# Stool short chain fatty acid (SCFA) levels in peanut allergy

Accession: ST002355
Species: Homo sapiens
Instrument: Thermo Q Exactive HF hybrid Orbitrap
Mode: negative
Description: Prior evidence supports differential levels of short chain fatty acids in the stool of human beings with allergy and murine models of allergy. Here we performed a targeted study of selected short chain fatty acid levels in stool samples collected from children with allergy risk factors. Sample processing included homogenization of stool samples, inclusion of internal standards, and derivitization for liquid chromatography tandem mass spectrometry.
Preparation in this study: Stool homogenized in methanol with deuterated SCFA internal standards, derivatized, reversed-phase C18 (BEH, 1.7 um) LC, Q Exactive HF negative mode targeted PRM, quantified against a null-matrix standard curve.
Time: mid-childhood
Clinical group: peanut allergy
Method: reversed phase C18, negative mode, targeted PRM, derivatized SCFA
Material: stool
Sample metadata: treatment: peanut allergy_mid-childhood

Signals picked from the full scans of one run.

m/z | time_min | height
164.0458 | 7.53 | 6.3e3
215.0133 | 7.53 | 5.4e3
222.9834 | 7.53 | 5.6e3
330.8995 | 7.54 | 7.6e3
230.0241 | 7.54 | 7.0e3
265.0308 | 7.54 | 7.0e3
337.8892 | 7.54 | 5.4e3
255.9220 | 7.54 | 5.3e3
190.9932 | 7.54 | 8.7e3
194.8552 | 7.54 | 5.8e3
288.9368 | 7.54 | 5.6e3
445.1231 | 7.54 | 1.7e4
212.9106 | 7.55 | 7.2e3
158.0814 | 7.55 | 6.2e3
225.9156 | 7.55 | 7.9e3
208.0360 | 7.56 | 1.8e4
228.9028 | 7.57 | 9.9e3
339.9088 | 7.57 | 6.1e3
196.8944 | 7.57 | 5.5e3
353.0247 | 7.57 | 5.2e3
300.9919 | 7.57 | 5.2e3
235.8615 | 7.57 | 1.8e4
170.8325 | 7.57 | 1.8e4
364.1883 | 7.57 | 1.2e4
154.9897 | 7.57 | 6.0e3
205.0116 | 7.57 | 5.5e3
307.8563 | 7.57 | 5.5e3
226.8976 | 7.57 | 5.3e3
367.1878 | 7.58 | 9.9e3
376.1679 | 7.58 | 6.5e3
399.9203 | 7.58 | 6.4e3
172.9290 | 7.58 | 6.4e3
321.1823 | 7.58 | 5.4e3
318.8752 | 7.58 | 5.6e3
171.9311 | 7.59 | 6.5e3
262.9762 | 7.60 | 1.6e4
226.9006 | 7.62 | 8.0e3
194.8552 | 7.62 | 5.2e3
326.9889 | 7.63 | 6.3e3
170.9867 | 7.63 | 1.2e4
194.0566 | 7.63 | 5.2e3
207.9841 | 7.64 | 7.8e3
195.9245 | 7.64 | 5.5e3
217.0127 | 7.64 | 5.5e3
154.0137 | 7.64 | 6.4e3
195.0019 | 7.64 | 5.2e3
227.0110 | 7.65 | 7.5e3
168.9803 | 7.65 | 6.1e3
190.9931 | 7.65 | 9.9e3
277.9952 | 7.65 | 7.2e3
199.0020 | 7.65 | 6.4e3
395.0351 | 7.66 | 6.5e3
327.8595 | 7.66 | 6.1e3
177.8648 | 7.66 | 5.7e3
218.9631 | 7.66 | 5.8e3
154.9897 | 7.66 | 5.3e3
337.8892 | 7.67 | 6.0e3
170.9867 | 7.67 | 1.1e4
254.8922 | 7.68 | 5.4e3
285.0369 | 7.68 | 5.5e3
260.0046 | 7.68 | 5.4e3
272.8991 | 7.69 | 9.5e3
378.1676 | 7.69 | 1.1e4
214.0483 | 7.69 | 7.1e3
297.0168 | 7.69 | 5.5e3
259.8561 | 7.70 | 7.6e3
387.0101 | 7.71 | 5.3e3
164.0458 | 7.71 | 5.2e3
235.9903 | 7.71 | 1.8e4
329.0069 | 7.71 | 5.4e3
288.9368 | 7.72 | 7.5e3
212.9105 | 7.72 | 5.3e3
223.0282 | 7.72 | 2.0e4
222.0518 | 7.72 | 6.2e3
436.8776 | 7.72 | 5.9e3
420.2147 | 7.72 | 5.5e3
266.0785 | 7.72 | 1.7e4
164.9281 | 7.72 | 8.0e3
288.0442 | 7.73 | 7.3e3
417.0010 | 7.73 | 5.7e3
266.9901 | 7.73 | 5.6e3
153.0160 | 7.73 | 5.5e3
153.8677 | 7.73 | 8.5e3
335.0341 | 7.73 | 5.6e3
171.1020 | 7.74 | 2.2e4
174.9966 | 7.74 | 7.8e3
189.1127 | 7.75 | 2.0e4
180.8122 | 7.75 | 5.9e3
370.8868 | 7.75 | 6.4e3
221.0760 | 7.75 | 9.7e3
190.9931 | 7.75 | 9.0e3
315.0075 | 7.75 | 7.0e3
298.8876 | 7.76 | 6.6e3
332.9223 | 7.76 | 6.1e3
179.0343 | 7.77 | 1.2e4
193.0502 | 7.77 | 6.3e3
242.8746 | 7.77 | 6.3e3
318.8752 | 7.77 | 5.6e3
266.9900 | 7.77 | 5.2e3
155.0117 | 7.77 | 5.6e3
185.9683 | 7.78 | 8.6e3
265.0109 | 7.78 | 8.3e3
174.9969 | 7.78 | 7.4e3
407.1213 | 7.78 | 7.3e3
266.9250 | 7.78 | 5.7e3
230.8998 | 7.78 | 5.6e3
311.0164 | 7.79 | 6.0e3
372.9028 | 7.79 | 5.7e3
235.8613 | 7.79 | 1.8e4
304.9176 | 7.79 | 1.0e4
314.8742 | 7.79 | 6.4e3
256.8464 | 7.80 | 6.0e3
323.9095 | 7.80 | 5.6e3
201.9057 | 7.81 | 1.5e4
179.0707 | 7.81 | 7.8e3
190.9930 | 7.81 | 7.6e3
345.0382 | 7.81 | 5.9e3
153.0160 | 7.81 | 5.5e3
202.9180 | 7.81 | 5.2e3
222.8991 | 7.82 | 7.5e3
168.9803 | 7.82 | 6.2e3
300.9919 | 7.82 | 5.4e3
170.9868 | 7.82 | 1.2e4
348.9895 | 7.82 | 1.0e4
320.0866 | 7.82 | 8.7e3
288.0760 | 7.82 | 7.5e3
329.0069 | 7.82 | 6.0e3
273.0005 | 7.82 | 5.4e3
315.0951 | 7.82 | 8.7e3
350.9874 | 7.82 | 6.2e3
321.9040 | 7.83 | 5.2e3
399.0100 | 7.83 | 1.1e4
429.1956 | 7.83 | 8.9e3
195.9241 | 7.83 | 5.9e3
159.8860 | 7.83 | 5.8e3
235.9902 | 7.84 | 1.6e4
181.0112 | 7.84 | 6.2e3
285.0369 | 7.84 | 6.8e3
195.0018 | 7.84 | 5.1e3
190.9930 | 7.85 | 8.3e3
305.0068 | 7.85 | 6.2e3
170.9867 | 7.86 | 1.2e4
164.9281 | 7.86 | 8.0e3
212.9105 | 7.86 | 6.1e3
211.8305 | 7.86 | 5.5e3
387.0103 | 7.86 | 5.3e3
243.0093 | 7.86 | 5.1e3
308.1447 | 7.86 | 1.3e4
294.9820 | 7.86 | 1.3e4
155.9306 | 7.86 | 6.9e3
202.1162 | 7.86 | 6.9e3
242.8747 | 7.86 | 6.3e3
180.8127 | 7.86 | 5.4e3
196.8944 | 7.86 | 5.7e3
316.0708 | 7.87 | 9.4e3
343.0898 | 7.87 | 8.6e3
164.0458 | 7.87 | 6.0e3
488.8292 | 7.87 | 5.9e3
221.8423 | 7.87 | 5.4e3
279.0737 | 7.87 | 1.5e4
225.0154 | 7.87 | 7.1e3
265.0307 | 7.87 | 5.8e3
313.0986 | 7.88 | 6.6e3
286.0794 | 7.88 | 5.7e3
376.9855 | 7.88 | 5.7e3
331.9524 | 7.88 | 6.1e3
273.0633 | 7.89 | 1.2e4
436.8777 | 7.89 | 5.4e3
332.9223 | 7.89 | 5.7e3
170.9865 | 7.90 | 1.1e4
251.8222 | 7.90 | 6.2e3
196.9544 | 7.90 | 5.6e3
338.0094 | 7.91 | 5.6e3
170.9866 | 7.91 | 1.1e4
322.9980 | 7.91 | 7.3e3
300.9919 | 7.91 | 6.0e3
256.8465 | 7.92 | 6.0e3
339.9088 | 7.92 | 6.6e3
235.0035 | 7.92 | 5.7e3
321.0666 | 7.93 | 2.1e4
321.9119 | 7.93 | 6.9e3
201.0149 | 7.93 | 1.7e4
237.9447 | 7.93 | 6.5e3
266.9480 | 7.94 | 1.4e4
223.0914 | 7.94 | 9.5e3
298.8615 | 7.94 | 6.7e3
256.9190 | 7.94 | 6.3e3
318.9191 | 7.94 | 5.7e3
308.8903 | 7.94 | 2.2e4
206.0068 | 7.94 | 1.6e4
328.9479 | 7.94 | 1.2e4
310.8874 | 7.94 | 1.2e4
252.0126 | 7.94 | 1.2e4
170.9865 | 7.94 | 1.2e4
286.0836 | 7.94 | 9.1e3
311.0164 | 7.94 | 6.2e3
184.8967 | 7.94 | 6.1e3
168.9231 | 7.94 | 5.5e3
364.8782 | 7.94 | 5.2e3
300.8585 | 7.94 | 5.5e3
293.0062 | 7.95 | 5.7e3
195.9242 | 7.95 | 5.4e3
379.1264 | 7.96 | 8.4e3
391.0018 | 7.96 | 6.0e3
387.0103 | 7.96 | 5.8e3
220.0725 | 7.96 | 2.0e4
233.0043 | 7.96 | 9.3e3
317.0231 | 7.96 | 7.1e3
252.9942 | 7.96 | 5.3e3
170.9867 | 7.97 | 1.1e4
182.9767 | 7.97 | 6.8e3
361.0134 | 7.97 | 5.8e3
195.0246 | 7.97 | 7.0e3
227.0110 | 7.97 | 6.7e3
433.8718 | 7.97 | 5.5e3
327.8596 | 7.97 | 5.3e3
181.0112 | 7.98 | 6.8e3
185.0273 | 7.98 | 5.3e3
311.1690 | 7.99 | 1.1e4
207.0247 | 7.99 | 5.9e3
201.0540 | 7.99 | 5.3e3
235.9911 | 7.99 | 1.8e4
185.0813 | 7.99 | 9.6e3
362.9414 | 7.99 | 8.0e3
207.9843 | 7.99 | 7.0e3
160.9347 | 8.01 | 1.6e4
313.1085 | 8.01 | 1.3e4
228.9904 | 8.01 | 7.1e3
314.8742 | 8.01 | 6.8e3
331.9525 | 8.01 | 5.3e3
234.7614 | 8.01 | 2.4e4
229.1321 | 8.01 | 2.1e4
368.9995 | 8.01 | 7.0e3
345.0382 | 8.01 | 5.6e3
261.0004 | 8.02 | 2.3e4
283.0012 | 8.02 | 1.3e4
285.0169 | 8.02 | 8.5e3
301.0483 | 8.02 | 6.5e3
271.0413 | 8.02 | 6.4e3
320.8912 | 8.03 | 1.1e4
315.8335 | 8.03 | 1.0e4
324.9932 | 8.03 | 8.8e3
303.0074 | 8.03 | 1.7e4
162.9980 | 8.03 | 1.0e4
154.8977 | 8.03 | 8.5e3
186.9983 | 8.03 | 7.7e3
237.1321 | 8.04 | 2.2e4
289.1001 | 8.04 | 2.0e4
176.9515 | 8.04 | 1.2e4
268.9857 | 8.04 | 2.4e4
364.1346 | 8.04 | 2.3e4
490.1997 | 8.04 | 2.2e4
350.0129 | 8.04 | 1.6e4
211.0024 | 8.04 | 1.1e4
269.0055 | 8.05 | 2.4e4
294.9534 | 8.05 | 2.4e4
333.0349 | 8.05 | 1.4e4
203.0134 | 8.05 | 2.5e4
305.0337 | 8.05 | 2.5e4
334.0254 | 8.05 | 2.5e4
452.9234 | 8.05 | 2.4e4
263.0052 | 8.05 | 2.1e4
395.0202 | 8.05 | 2.0e4
335.0336 | 8.06 | 2.5e4
371.1068 | 8.06 | 2.3e4
319.0224 | 8.06 | 2.1e4
235.8618 | 8.06 | 2.1e4
299.0162 | 8.06 | 2.0e4
242.9897 | 8.06 | 1.9e4
323.0795 | 8.06 | 1.9e4
187.0182 | 8.06 | 1.9e4
400.0144 | 8.06 | 1.6e4
286.9085 | 8.07 | 1.9e4
232.9443 | 8.07 | 1.6e4
170.9864 | 8.07 | 1.6e4
188.9326 | 8.07 | 1.4e4
174.9977 | 8.07 | 1.2e4
304.9868 | 8.07 | 2.4e4
154.9178 | 8.07 | 1.5e4
207.0046 | 8.08 | 1.5e4
194.0567 | 8.08 | 2.1e4
361.8727 | 8.08 | 1.4e4
223.0856 | 8.09 | 1.8e4
153.9324 | 8.09 | 1.8e4
196.9466 | 8.09 | 1.3e4
219.8627 | 8.09 | 1.3e4
309.8567 | 8.09 | 1.2e4
174.9257 | 8.09 | 9.3e3
298.8876 | 8.09 | 7.6e3
171.1020 | 8.09 | 1.5e4
199.0020 | 8.09 | 1.1e4
362.9414 | 8.09 | 1.1e4
265.0107 | 8.09 | 9.3e3
308.1256 | 8.10 | 1.7e4
170.9865 | 8.10 | 1.4e4
297.1532 | 8.10 | 1.2e4
262.9762 | 8.10 | 1.0e4
224.9215 | 8.10 | 9.9e3
233.9467 | 8.10 | 8.5e3
171.8302 | 8.10 | 1.8e4
265.8900 | 8.10 | 1.3e4
164.8948 | 8.10 | 1.0e4
259.8164 | 8.10 | 1.0e4
159.1018 | 8.10 | 8.9e3
249.9640 | 8.10 | 8.7e3
403.8789 | 8.10 | 7.9e3
265.0305 | 8.10 | 6.1e3
173.8284 | 8.11 | 1.7e4
202.9861 | 8.11 | 1.6e4
301.9185 | 8.11 | 1.3e4
170.8325 | 8.11 | 1.3e4
317.0066 | 8.11 | 1.0e4
324.8590 | 8.11 | 7.9e3
187.8731 | 8.11 | 1.1e4
192.8900 | 8.11 | 9.9e3
168.8355 | 8.11 | 9.8e3
200.9192 | 8.11 | 8.2e3
436.8774 | 8.11 | 6.7e3
153.8678 | 8.11 | 6.1e3
178.0503 | 8.12 | 1.8e4
165.8937 | 8.12 | 1.1e4
301.0320 | 8.12 | 7.6e3
314.8743 | 8.12 | 6.5e3
267.8482 | 8.12 | 1.7e4
343.9064 | 8.12 | 9.9e3
317.0231 | 8.12 | 8.1e3
283.9474 | 8.12 | 6.9e3
172.8296 | 8.12 | 6.7e3
209.9292 | 8.12 | 6.2e3
445.0326 | 8.12 | 6.2e3
265.9107 | 8.13 | 1.9e4
207.0509 | 8.13 | 8.8e3
304.9177 | 8.13 | 8.3e3
488.8293 | 8.13 | 7.3e3
277.8770 | 8.13 | 1.6e4
190.9931 | 8.13 | 1.2e4
376.1521 | 8.13 | 9.0e3
259.9339 | 8.13 | 7.9e3
317.0564 | 8.13 | 2.5e4
296.8905 | 8.13 | 1.2e4
197.0756 | 8.13 | 1.1e4
154.8977 | 8.13 | 5.9e3
264.9347 | 8.14 | 1.3e4
203.8440 | 8.14 | 7.9e3
202.9934 | 8.14 | 7.6e3
266.9898 | 8.14 | 7.1e3
209.9188 | 8.14 | 6.3e3
467.2868 | 8.14 | 1.9e4
292.0345 | 8.14 | 1.4e4
265.1092 | 8.14 | 1.4e4
166.9261 | 8.14 | 1.3e4
170.9865 | 8.14 | 1.1e4
228.1255 | 8.14 | 1.1e4
186.9289 | 8.14 | 1.0e4
235.9913 | 8.15 | 1.9e4
250.9949 | 8.15 | 1.4e4
330.8996 | 8.15 | 1.2e4
251.0150 | 8.15 | 1.2e4
178.9931 | 8.15 | 9.3e3
171.0655 | 8.15 | 8.3e3
152.9776 | 8.15 | 8.3e3
168.9886 | 8.15 | 2.1e4
214.9946 | 8.15 | 2.1e4
189.9206 | 8.15 | 1.9e4
201.9059 | 8.15 | 1.9e4
264.0628 | 8.15 | 1.7e4
283.0013 | 8.15 | 1.7e4
186.8875 | 8.15 | 1.6e4
219.0448 | 8.15 | 1.6e4
384.9943 | 8.15 | 1.4e4
219.0082 | 8.15 | 1.4e4
155.9306 | 8.15 | 1.3e4
293.8851 | 8.15 | 1.3e4
320.9977 | 8.15 | 1.0e4
175.9681 | 8.15 | 9.7e3
173.0224 | 8.16 | 1.9e4
289.1002 | 8.16 | 2.4e4
325.0325 | 8.16 | 1.9e4
305.0338 | 8.16 | 1.7e4
396.8917 | 8.16 | 1.5e4
358.9954 | 8.16 | 1.5e4
313.1237 | 8.17 | 2.4e4
294.9533 | 8.17 | 2.3e4
361.9982 | 8.17 | 2.0e4
272.1101 | 8.17 | 1.9e4
174.9146 | 8.17 | 1.2e4
353.1298 | 8.17 | 1.2e4
420.8417 | 8.17 | 1.8e4
263.0057 | 8.17 | 1.7e4
166.9071 | 8.17 | 1.6e4
301.1234 | 8.17 | 1.5e4
364.1347 | 8.17 | 1.4e4
180.8991 | 8.17 | 1.3e4
240.9287 | 8.18 | 2.4e4
283.0212 | 8.18 | 1.8e4
190.9932 | 8.18 | 1.8e4
486.1772 | 8.18 | 1.7e4
159.9811 | 8.18 | 1.4e4
236.9791 | 8.18 | 2.4e4
485.1835 | 8.18 | 2.3e4
